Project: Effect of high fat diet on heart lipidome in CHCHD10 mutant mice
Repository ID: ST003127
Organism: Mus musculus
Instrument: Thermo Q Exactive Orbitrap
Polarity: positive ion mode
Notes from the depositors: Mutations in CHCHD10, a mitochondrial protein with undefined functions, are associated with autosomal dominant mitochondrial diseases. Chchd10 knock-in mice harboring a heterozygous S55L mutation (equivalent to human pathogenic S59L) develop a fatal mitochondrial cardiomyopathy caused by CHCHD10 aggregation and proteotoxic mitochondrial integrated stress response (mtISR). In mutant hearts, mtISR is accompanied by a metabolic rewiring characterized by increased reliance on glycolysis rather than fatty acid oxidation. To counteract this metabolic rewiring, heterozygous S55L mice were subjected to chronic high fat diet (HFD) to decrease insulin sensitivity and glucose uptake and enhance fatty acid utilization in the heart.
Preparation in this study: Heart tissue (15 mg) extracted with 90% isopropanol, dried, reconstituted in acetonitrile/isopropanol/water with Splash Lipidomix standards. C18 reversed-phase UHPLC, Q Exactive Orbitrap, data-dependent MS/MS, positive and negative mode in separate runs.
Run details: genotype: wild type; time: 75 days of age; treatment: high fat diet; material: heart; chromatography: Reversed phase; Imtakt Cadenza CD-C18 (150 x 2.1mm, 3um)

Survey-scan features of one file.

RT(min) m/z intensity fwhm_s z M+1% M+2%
18.27 818.567 2.3e6 6 - - -
18.29 882.606 5.0e6 11 1 49 -
18.29 753.587 3.3e6 7 - - -
18.29 865.578 3.2e6 9 1 74 -
18.29 820.582 2.9e6 8 - - -
18.31 512.530 4.9e6 7 - - -
18.31 778.564 3.6e6 7 - - -
18.40 848.556 3.1e6 9 - - -
18.44 900.595 4.0e6 8 1 58 -
18.46 821.623 3.6e6 16 - - -
18.48 631.564 3.8e6 6 - - -
18.48 369.351 2.3e6 10 - - -
18.48 879.656 2.2e6 5 - - -
18.52 893.672 4.7e6 8 1 62 -
18.52 785.588 2.1e6 6 - - -
18.54 770.605 6.2e6 13 1 35 -
18.54 759.573 2.1e6 5 - - -
18.54 772.584 1.7e6 9 - - -
18.57 809.649 6.8e6 8 - - -
18.57 383.330 2.5e6 5 - - -
18.71 786.740 5.6e6 8 - - -
18.71 850.621 2.7e6 13 - - -
18.71 749.530 2.1e6 13 - - -
18.73 797.590 4.8e6 9 1 69 -
18.76 725.528 2.2e6 9 - - -
18.78 824.554 5.0e6 17 1 53 -
18.78 692.521 5.0e6 8 - - -
18.78 849.615 4.8e6 13 - - -
18.78 728.556 4.3e6 9 1 39 -
18.78 780.551 2.4e6 8 - - -
18.80 832.583 3.4e6 5 1 55 -
18.80 756.550 1.4e6 5 - - -
18.82 682.538 6.2e6 11 1 60 -
18.82 550.628 1.2e6 13 - - -
18.84 782.568 4.2e6 9 1 48 -
18.84 577.519 3.3e6 8 - - -
18.84 631.566 2.3e6 6 1 52 -
18.84 785.586 1.5e6 16 - - -
18.84 531.547 1.2e6 6 - - -
18.88 391.283 4.2e5 10 - - -
18.90 784.664 1.8e6 7 - - -
18.90 807.512 1.8e6 8 - - -
18.90 841.637 1.6e6 13 - - -
18.92 855.657 3.8e6 9 1 57 -
18.92 821.585 1.0e6 6 - - -
18.92 341.304 8.0e5 13 - - -
18.94 653.549 2.5e6 10 1 67 -
18.96 765.562 1.9e6 7 - - -
18.99 739.546 3.1e6 14 - - -
18.99 806.510 2.9e6 13 - - -
19.01 772.583 5.0e6 13 - - -
19.01 764.560 4.8e6 9 - - -
19.01 773.589 4.2e6 10 - - -
19.01 728.601 2.4e6 8 - - -
19.01 858.596 2.1e6 10 1 82 -
19.01 669.334 1.1e6 8 - - -
19.03 778.649 2.0e6 15 - - -
19.03 809.652 1.5e6 8 - - -
19.03 816.549 1.2e6 8 - - -
19.05 513.536 1.8e6 6 - - -
19.07 809.585 2.4e6 11 - - -
19.07 766.571 2.3e6 9 - - -
19.07 832.581 1.3e6 7 - - -
19.09 850.571 1.8e6 6 - - -
19.11 786.503 1.7e6 5 - - -
19.11 785.654 8.8e5 9 - - -
19.13 850.629 5.2e6 8 1 58 10
19.13 865.646 1.5e6 9 - - -
19.15 797.654 5.9e6 9 1 49 -
19.15 829.677 4.6e6 13 1 73 -
19.15 845.675 4.3e6 11 1 59 -
19.15 782.511 2.0e6 14 1 71 -
19.15 817.632 1.0e6 11 - - -
19.17 790.562 2.1e6 14 1 63 -
19.17 502.498 1.9e6 8 - - -
19.17 708.556 1.0e6 9 - - -
19.17 767.574 8.1e5 16 - - -
19.19 508.282 2.2e6 10 - - -
19.19 831.655 2.0e6 10 1 85 -
19.20 635.539 6.6e6 10 1 41 21
19.20 526.293 2.5e6 9 - - -
19.20 392.292 1.6e6 8 - - -
19.20 651.536 8.2e5 13 - - -
19.20 742.573 5.0e5 11 - - -
19.22 877.677 3.4e6 9 1 44 -
19.22 385.273 2.4e6 9 1 33 -
19.22 522.597 1.2e6 10 - - -
19.24 582.509 6.6e6 9 1 53 -
19.24 774.544 2.2e6 10 - - -
19.24 714.543 1.9e6 9 1 24 -
19.24 547.472 1.6e6 6 - - -
19.24 777.466 1.5e6 6 - - -
19.24 641.514 8.8e5 6 - - -
19.26 888.647 2.6e6 9 1 50 -
19.26 814.512 2.4e6 8 1 53 -
19.26 787.528 1.4e6 17 - - -
19.26 868.603 9.5e5 18 - - -
19.26 509.286 8.2e5 8 - - -
19.26 1004.792 7.6e5 6 - - -
19.26 760.550 6.8e5 11 - - -
19.30 684.555 5.9e6 10 1 49 24
19.30 819.609 1.5e6 8 - - -
19.30 775.546 1.5e6 8 - - -
19.30 808.621 1.0e6 12 1 69 -
19.32 809.585 2.7e6 17 - - -
19.32 790.531 1.5e6 16 - - -
19.32 832.582 1.1e6 16 - - -
19.32 824.555 8.1e5 10 - - -
19.32 727.548 6.2e5 16 - - -
19.32 608.572 3.8e5 8 - - -
19.34 876.586 1.8e6 12 - - -
19.34 311.258 3.2e5 15 - - -
19.36 586.519 1.5e6 7 1 47 -
19.36 536.612 3.2e5 13 - - -
19.38 820.584 5.7e6 9 1 41 -
19.38 767.616 1.4e6 9 - - -
19.38 690.577 8.9e5 12 - - -
19.38 848.650 7.9e5 16 - - -
19.40 337.273 4.3e6 17 1 21 -
19.40 896.689 2.2e6 9 - - -
19.40 812.693 1.4e6 9 - - -
19.40 573.487 1.2e6 17 1 57 -
19.40 881.675 1.1e6 9 1 67 -
19.40 805.592 7.9e5 9 - - -
19.42 832.522 2.9e6 10 1 55 -
19.42 895.692 1.8e6 12 - - -
19.42 804.625 1.8e6 10 - - -
19.42 591.498 7.0e5 9 - - -
19.42 339.289 5.8e5 22 - - -
19.43 764.560 2.5e6 6 1 49 -
19.45 736.576 1.1e6 8 - - -
19.45 748.525 9.6e5 8 - - -
19.45 613.555 7.6e5 7 - - -
19.45 720.553 6.4e5 5 - - -
19.47 781.587 6.5e6 17 1 19 -
19.47 524.577 1.4e6 10 - - -
19.47 388.342 6.9e5 23 - - -
19.49 800.555 4.2e6 15 1 52 -
19.49 629.550 2.5e6 10 1 53 -
19.49 531.407 2.4e6 33 1 31 -
19.49 759.576 2.3e6 15 - - -
19.49 637.555 1.5e6 16 - - -
19.49 758.603 1.1e6 8 - - -
19.49 550.628 9.4e5 21 - - -
19.49 808.522 9.3e5 6 - - -
19.49 834.528 5.1e5 7 - - -
19.51 716.596 7.4e5 8 - - -
19.53 732.553 4.7e6 9 1 53 -
19.53 676.526 4.0e6 9 1 43 -
19.53 639.496 2.3e6 7 - - -
19.53 655.469 1.5e6 6 1 64 -
19.55 617.513 6.5e6 8 1 47 -
19.55 850.629 5.5e6 7 1 46 -
19.55 708.511 3.4e6 7 1 68 -
19.55 848.272 1.4e6 6 - - -
19.55 960.769 1.4e6 7 - - -
19.55 707.489 1.3e6 6 - - -
19.55 725.526 1.3e6 5 - - -
19.55 685.437 1.3e6 6 - - -
19.55 361.273 1.2e6 6 - - -
19.57 784.579 6.1e6 9 1 49 -
19.57 736.544 5.8e6 7 1 52 17
19.57 723.510 5.7e6 7 1 52 -
19.57 1169.738 4.6e6 7 1 68 29
19.57 722.528 1.5e6 6 - - -
19.57 705.550 1.4e6 5 - - -
19.57 1190.758 1.3e6 5 - - -
19.57 484.281 1.0e6 8 - - -
19.59 918.684 4.1e6 8 1 67 -
19.59 611.540 4.0e6 10 1 48 -
19.59 607.391 2.4e6 7 1 36 -
19.59 502.292 1.9e6 7 - - -
19.61 826.628 6.2e6 10 1 47 -
19.63 473.398 3.5e6 10 - - -
19.63 490.425 2.3e6 8 1 32 -
19.63 392.291 8.4e5 7 - - -
19.65 826.571 5.1e6 31 1 54 -
19.65 762.657 2.2e6 8 - - -
19.66 799.605 2.4e6 6 - - -
19.74 704.553 5.7e6 20 - - -
19.74 844.605 2.4e6 11 1 69 -
19.74 605.550 1.7e6 16 - - -
19.74 763.644 1.4e6 7 - - -
19.76 781.623 4.8e6 9 1 58 -
19.76 540.535 1.6e6 7 - - -
19.78 758.568 6.8e6 13 1 55 -
19.80 655.565 3.0e6 9 1 52 -
19.80 705.562 2.5e6 9 - - -
19.82 815.713 2.5e6 9 - - -
19.82 734.568 1.8e6 24 - - -
19.82 890.661 1.5e6 7 - - -
19.82 791.581 1.4e6 8 - - -
19.82 670.187 9.2e5 3 - - -
19.84 734.604 1.3e6 9 - - -
19.84 869.610 7.1e5 8 - - -
19.86 515.413 6.9e6 10 1 39 -
19.86 532.439 6.2e6 8 1 32 -
19.86 766.574 3.6e6 13 1 56 -
19.86 814.568 3.6e6 7 1 38 30
19.86 731.606 1.5e6 23 - - -
19.88 660.555 6.2e6 9 1 38 -
19.88 750.537 4.6e6 10 1 50 -
19.88 798.635 4.2e6 14 1 52 -
19.88 818.562 3.8e6 13 1 62 -
19.88 641.514 1.6e6 10 1 58 -
19.88 313.273 9.5e5 9 - - -
19.88 643.527 7.0e5 10 - - -
19.88 639.571 6.7e5 9 - - -
19.88 564.534 6.3e5 15 - - -
19.88 795.610 6.0e5 20 - - -
19.89 534.524 2.7e6 10 1 51 -
19.89 552.535 2.6e6 9 1 42 -
19.89 803.573 8.8e5 10 - - -
19.89 596.524 7.3e5 5 - - -
19.89 745.619 6.5e5 7 - - -
19.91 852.585 2.7e6 13 1 52 -
19.91 610.625 1.7e6 8 1 46 -
19.91 575.490 1.3e6 6 - - -
19.91 868.605 1.2e6 12 - - -
19.91 667.530 9.7e5 7 - - -
19.91 582.594 9.5e5 7 - - -
19.91 745.592 8.4e5 23 - - -
19.91 916.745 8.3e5 6 - - -
19.91 773.625 6.3e5 8 - - -
19.91 385.273 5.7e5 7 - - -
19.91 943.720 5.1e5 3 - - -
19.91 834.539 4.9e5 9 - - -
19.91 718.572 4.7e5 17 - - -
19.93 844.644 5.3e6 15 1 50 40
19.93 559.517 3.4e6 8 1 32 -
19.93 833.650 3.3e6 16 1 52 15
19.93 663.495 2.4e6 8 1 46 -
19.93 736.585 1.2e6 7 1 48 -
19.93 581.572 9.7e5 6 - - -
19.93 801.618 9.7e5 22 - - -
19.93 828.573 8.2e5 18 - - -
19.93 596.608 8.1e5 9 - - -
19.93 735.572 8.0e5 23 - - -
19.93 679.469 7.9e5 9 - - -
19.93 832.582 7.8e5 15 1 51 -
19.93 860.612 7.5e5 12 - - -
19.93 282.278 7.3e5 8 - - -
19.93 1074.064 7.2e5 6 1 100 -
19.93 595.587 6.7e5 12 - - -
19.93 824.555 6.5e5 7 - - -
19.93 770.604 5.5e5 15 - - -
19.93 811.097 5.3e5 7 - - -
19.93 745.622 5.1e5 19 - - -
19.93 850.631 3.3e5 6 - - -
19.95 804.589 4.1e6 9 1 57 -
19.95 852.646 3.5e6 10 1 53 -
19.95 689.510 2.6e6 8 1 49 -
19.95 584.561 1.4e6 14 1 47 -
19.95 797.622 7.5e5 15 - - -
19.95 870.618 5.9e5 10 - - -
19.95 724.563 5.2e5 7 - - -
19.95 474.402 4.9e5 12 - - -
19.95 876.644 4.6e5 7 - - -
19.95 721.592 4.0e5 22 - - -
19.97 705.486 1.5e6 8 1 56 41
19.97 766.536 1.5e6 10 - - -
19.97 622.540 6.4e5 12 1 50 -
19.97 854.590 5.5e5 12 - - -
19.97 974.751 4.3e5 6 - - -
19.97 723.511 3.4e5 34 - - -
19.99 775.605 1.2e6 16 - - -
19.99 798.538 1.0e6 15 1 72 -
19.99 895.573 9.5e5 10 - - -
19.99 827.618 8.9e5 8 - - -
19.99 818.594 6.6e5 13 - - -
19.99 775.545 6.4e5 14 - - -
19.99 849.597 5.8e5 7 - - -
19.99 612.182 4.9e5 16 - - -
19.99 819.644 4.8e5 10 - - -
19.99 872.683 4.0e5 7 - - -
19.99 921.591 3.7e5 7 - - -
19.99 665.510 3.5e5 13 - - -
19.99 866.583 3.4e5 7 - - -
19.99 392.288 3.2e5 14 - - -
19.99 858.598 3.0e5 10 - - -
20.01 808.582 3.5e6 13 1 44 -
20.01 608.525 7.0e5 14 1 62 -
20.01 861.616 4.7e5 8 - - -
20.01 546.525 4.7e5 19 - - -
20.01 600.532 3.4e5 9 - - -
20.03 1155.800 2.2e6 9 1 68 34
20.03 816.526 1.5e6 7 1 43 -
20.03 560.540 1.3e6 9 1 47 -
20.03 578.550 1.1e6 8 - - -
20.03 1177.782 6.5e5 6 - - -
20.03 715.527 4.6e5 6 - - -
20.03 1025.737 4.3e5 7 - - -
20.03 832.653 3.5e5 15 - - -
20.03 604.535 2.9e5 8 - - -
20.05 731.577 4.0e6 9 1 28 -
20.05 742.536 1.3e6 7 1 56 -
20.05 540.534 8.1e5 10 1 42 -
20.05 846.668 5.9e5 13 - - -
20.05 704.594 5.8e5 9 1 50 -
20.05 637.556 4.6e5 7 - - -
20.05 579.534 3.8e5 8 - - -
20.05 837.683 3.4e5 12 - - -
20.07 793.613 2.8e6 13 1 66 -
20.07 710.570 2.7e6 9 1 45 14
20.07 890.662 7.3e5 10 1 45 -
20.07 792.589 7.2e5 19 - - -
20.07 757.622 6.6e5 10 - - -
20.07 717.589 5.7e5 9 - - -
20.07 383.331 3.3e5 7 - - -
20.07 754.615 3.2e5 9 - - -
20.07 703.575 3.1e5 17 - - -
20.09 822.599 2.5e6 14 1 71 -
20.09 600.507 8.8e5 19 - - -
20.09 769.623 4.1e5 9 - - -
20.09 730.609 3.3e5 14 - - -
20.09 369.351 3.2e5 12 - - -
20.11 847.689 1.4e6 8 1 52 19
20.11 806.567 1.0e6 17 1 47 -
20.11 799.591 6.6e5 8 - - -
20.11 830.519 3.9e5 9 - - -
20.13 1189.765 6.9e6 19 1 60 22
20.13 864.647 5.4e6 9 1 53 -
20.13 829.649 2.7e6 31 - - -
20.13 782.565 1.0e6 20 1 69 -
20.13 751.563 9.7e5 42 - - -
20.13 1134.787 5.8e5 8 1 77 -
20.13 520.509 4.0e5 20 - - -
20.13 1180.774 3.2e5 10 - - -
20.15 784.525 3.3e6 10 1 50 21
20.15 337.273 1.4e6 13 - - -
20.15 791.538 7.9e5 20 - - -
20.15 932.704 5.8e5 8 1 83 -
20.15 736.543 4.6e5 7 - - -
20.15 624.519 4.0e5 8 - - -
20.16 670.561 6.1e5 13 - - -
20.16 806.510 3.2e5 20 - - -
20.16 690.542 3.1e5 9 - - -
20.18 853.678 1.8e6 8 1 60 -
20.18 767.579 1.1e6 10 - - -
20.18 878.661 6.3e5 9 1 54 -
20.18 964.730 6.0e5 8 - - -
20.18 614.554 5.3e5 9 - - -
20.18 713.581 4.2e5 9 - - -
20.18 984.257 3.8e5 5 - - -
20.18 812.545 2.8e5 13 - - -
20.20 707.501 1.6e6 20 1 57 21
20.20 716.557 1.3e6 9 1 41 -
20.20 819.568 6.9e5 8 - - -
20.20 424.414 4.9e5 9 - - -
20.20 982.256 2.9e5 12 - - -
20.22 523.472 1.7e6 8 1 27 -
20.22 783.633 1.3e6 9 1 66 -
20.22 768.585 9.7e5 13 1 30 -
20.22 799.605 9.2e5 12 - - -
20.22 1130.751 7.5e5 11 - - -
20.22 579.438 6.6e5 8 1 25 -
20.22 693.532 5.5e5 13 - - -
20.22 833.608 4.3e5 16 - - -
20.22 650.535 3.9e5 13 - - -
20.24 639.495 6.4e6 8 1 50 14
20.24 824.612 3.6e6 11 1 53 -
20.24 617.513 2.9e6 8 1 50 20
20.24 655.469 2.3e6 9 1 50 16
20.24 563.464 2.0e6 9 1 50 -
20.24 738.623 1.6e6 11 1 58 -
20.24 862.629 1.5e6 22 1 60 -
20.24 1108.772 7.7e5 8 1 86 -
20.24 872.717 7.5e5 8 - - -
20.24 888.646 6.7e5 8 1 65 -
20.24 816.553 6.1e5 13 1 59 -
20.24 700.567 5.6e5 15 1 71 -
20.24 631.566 4.4e5 11 - - -
20.24 594.582 4.4e5 5 - - -
20.24 983.258 3.9e5 8 - - -
20.24 834.652 3.0e5 6 - - -
20.26 756.634 5.1e6 9 1 50 14
20.26 778.617 4.6e6 9 1 50 16
20.26 822.635 4.4e6 9 1 52 -
20.26 558.509 2.1e6 9 1 31 -
20.26 599.503 1.8e6 19 - - -
20.26 750.559 1.6e6 34 - - -
20.26 827.660 9.8e5 16 - - -
20.26 361.273 9.1e5 9 1 33 -
20.26 835.665 6.4e5 8 - - -
20.26 870.622 3.9e5 11 1 70 -
20.26 603.527 3.1e5 12 - - -
20.26 576.571 3.1e5 8 - - -
20.26 287.237 3.0e5 9 - - -
20.28 643.529 5.7e6 9 1 39 11
20.28 681.485 5.6e6 9 1 42 14
20.28 589.480 5.1e6 9 1 40 10
20.28 549.487 4.3e6 9 1 43 7
20.28 605.454 1.9e6 9 1 38 17
20.28 625.519 1.4e6 8 1 44 -
20.28 829.681 1.4e6 12 1 69 -
20.28 285.242 1.2e6 9 - - -
20.28 651.536 4.5e5 17 1 57 -
20.28 853.646 4.4e5 8 - - -
20.28 702.603 4.0e5 7 - - -
20.28 526.431 2.9e5 23 - - -
